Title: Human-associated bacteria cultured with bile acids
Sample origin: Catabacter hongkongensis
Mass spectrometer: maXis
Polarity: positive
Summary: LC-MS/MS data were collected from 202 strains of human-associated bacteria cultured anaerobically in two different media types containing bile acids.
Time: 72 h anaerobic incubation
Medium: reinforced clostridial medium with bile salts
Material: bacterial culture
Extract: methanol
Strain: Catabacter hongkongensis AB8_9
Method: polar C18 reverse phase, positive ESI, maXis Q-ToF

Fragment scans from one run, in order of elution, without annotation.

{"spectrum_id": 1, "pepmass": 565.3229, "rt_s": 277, "mzs": [80.9477,129.1088,140.0721,162.9200,171.1202,236.9250,288.9090,295.2477,298.8196,306.9079,322.1986,328.9502,337.0318,339.1805,367.9626,387.2557,414.1199,417.2104,417.2477,432.9995,450.2463,451.2583,469.1962,493.2043,548.3049,563.3212,563.3624,565.3223], "intensities": [7.92,11.88,6.67,7.92,11.04,5.00,9.17,11.46,6.87,6.67,10.63,8.12,6.25,6.87,6.25,8.96,5.00,8.33,7.50,6.87,9.58,6.25,5.62,4.38,7.71,4.79,8.33,100.00]}

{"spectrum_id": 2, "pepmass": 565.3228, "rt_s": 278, "mzs": [175.0310,195.0084,226.9521,252.8507,279.0104,314.8272,318.9714,326.8961,329.1455,366.8873,368.0389,383.1460,396.9697,401.0143,419.8228,420.8608,422.1069,430.7986,445.2272,445.9173,451.2374,454.2997,465.1469,486.2314,517.2419,531.3068,552.7429,565.3220], "intensities": [9.07,7.87,8.11,6.92,13.12,8.36,11.46,8.83,12.17,7.87,8.11,7.16,6.68,8.11,11.22,10.50,8.36,8.36,8.11,8.11,7.16,9.31,8.36,10.98,9.31,7.87,9.31,100.00]}

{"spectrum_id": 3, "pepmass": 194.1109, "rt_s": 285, "mzs": [107.0522,111.9482,131.0021,133.0617,135.0437,136.0619,136.1588,140.9532,167.0588,168.0266,169.0769,170.9411,176.0670,176.1042,192.0952], "intensities": [62.26,6.86,11.77,10.05,100.00,10.30,12.74,8.83,15.44,9.80,13.72,11.52,9.56,10.05,8.58]}

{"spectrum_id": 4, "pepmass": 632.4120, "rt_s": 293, "mzs": [245.1534,337.2593,355.2637,356.2669,357.2701,373.2737,374.2782,431.2764,447.2444,465.2517,466.2559,483.2658], "intensities": [3.71,3.24,100.00,23.78,4.68,16.22,4.73,13.50,17.58,27.78,8.00,8.09]}

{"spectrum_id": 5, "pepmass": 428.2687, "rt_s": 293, "mzs": [199.1491,213.1638,245.1539,247.1708,337.2526,355.2632,356.2655,357.2704,373.2749,411.2191], "intensities": [3.80,4.90,5.96,3.63,6.67,100.00,30.52,6.08,6.87,3.47]}

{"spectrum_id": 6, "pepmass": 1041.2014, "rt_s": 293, "mzs": [355.2649,356.2696,373.2732,374.2788,375.2843,391.2854,437.2717,623.4089,623.9126,624.4103,632.4119,632.9138,633.4168,633.9175,799.5671,801.5803,817.5823,818.5828,819.5859,836.5439,837.0497,837.5475,838.0555,855.5278,856.5304,857.5263,858.5388,859.5201], "intensities": [35.57,6.79,52.73,19.65,3.37,3.50,3.72,17.42,9.85,3.87,100.00,64.84,26.22,14.94,6.26,3.37,19.12,15.83,4.41,4.17,6.48,10.02,4.04,61.33,27.54,8.96,4.74,3.57]}

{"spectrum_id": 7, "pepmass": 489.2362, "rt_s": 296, "mzs": [80.9472,82.9472,108.0902,122.1034,146.1023,171.1219,183.1134,215.1803,241.2049,273.1878,285.1239,296.2542,325.1009,337.2436,362.6597,428.7160,429.2265,431.2719,432.2789,433.2441,434.2500,447.2448,453.2542,454.2623,465.2506,466.2583,471.2835,483.2614], "intensities": [86.47,12.81,11.58,15.76,11.08,17.49,16.26,15.52,13.05,15.76,13.05,16.02,11.82,15.52,13.55,13.55,38.18,90.14,45.31,19.46,11.58,87.21,84.96,23.16,100.00,30.30,14.04,23.65]}

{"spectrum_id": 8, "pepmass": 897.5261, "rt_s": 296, "mzs": [80.9475,431.2750,432.2930,447.2380,453.2610,465.2518,489.2386,490.2391,491.2338,492.2353,660.3960,823.8614,861.5186,862.5552], "intensities": [4.29,10.57,4.06,4.34,14.25,4.67,100.00,31.74,31.74,6.04,3.44,4.06,3.44,3.35]}

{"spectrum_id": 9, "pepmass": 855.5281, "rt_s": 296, "mzs": [152.1475,199.1421,207.0985,231.1229,255.1440,369.2163,429.1884,431.2728,432.2744,447.2437,448.2518,449.2390,453.2562,454.2651,465.2555,466.2555,468.5381,483.2479,484.2331,538.2527,583.3425,651.3814,672.3019,694.9596,832.0964,839.3894,851.4486,855.5284], "intensities": [5.77,7.46,5.91,7.60,6.06,5.91,5.77,19.58,11.55,43.95,11.55,10.85,24.79,13.53,47.61,16.33,6.48,10.71,6.20,6.06,6.90,8.45,8.17,5.91,10.00,6.34,6.20,100.00]}

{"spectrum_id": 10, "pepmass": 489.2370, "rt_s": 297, "mzs": [80.9474,132.9290,199.1485,259.1724,267.8967,279.0739,312.9900,331.2290,355.2619,356.2629,397.7809,411.2344,419.2342,429.2410,431.2778,432.2888,433.2402,447.2419,448.2406,449.2906,450.1546,451.2474,453.2654,454.2575,456.7498,465.2521,466.2605,483.2702], "intensities": [50.83,12.94,18.12,13.42,12.00,10.59,11.53,15.30,22.35,15.76,10.35,12.47,11.77,19.06,60.45,15.06,35.06,90.58,24.48,17.41,11.53,15.76,58.84,24.71,20.70,100.00,14.36,35.52]}

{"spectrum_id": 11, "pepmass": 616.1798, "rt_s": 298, "mzs": [86.0610,110.0687,125.9906,127.1199,128.9530,162.0939,190.7828,212.8972,217.1629,288.9262,290.0120,343.1460,355.2631,393.9748,453.2650,466.2154,477.9422,499.3384,513.2247,520.1671,529.2225,540.0031,545.1101,558.0152,558.2391,559.1764,573.1981,616.1786], "intensities": [17.96,23.27,17.14,16.74,15.92,17.14,24.90,18.77,19.19,21.63,18.37,18.77,20.00,37.96,16.74,23.67,17.14,16.74,15.92,17.55,17.55,79.20,20.41,34.28,19.19,24.49,19.19,100.00]}

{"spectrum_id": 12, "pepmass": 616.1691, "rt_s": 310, "mzs": [80.9503,87.9957,128.9541,185.0881,201.0511,232.9131,246.9245,262.9142,267.9392,270.9308,284.9787,286.9371,287.9448,289.9439,305.9637,393.9625,394.9684,395.0246,414.9598,416.9170,477.9895,509.7596,540.0064,541.2882,557.1615,558.1733,559.9991,616.1716], "intensities": [21.29,21.29,35.35,17.87,15.59,18.63,21.67,19.78,15.97,27.00,18.63,17.11,16.35,18.63,17.49,30.03,17.49,16.74,17.87,21.67,45.24,18.63,46.78,20.53,87.84,19.78,20.53,100.00]}
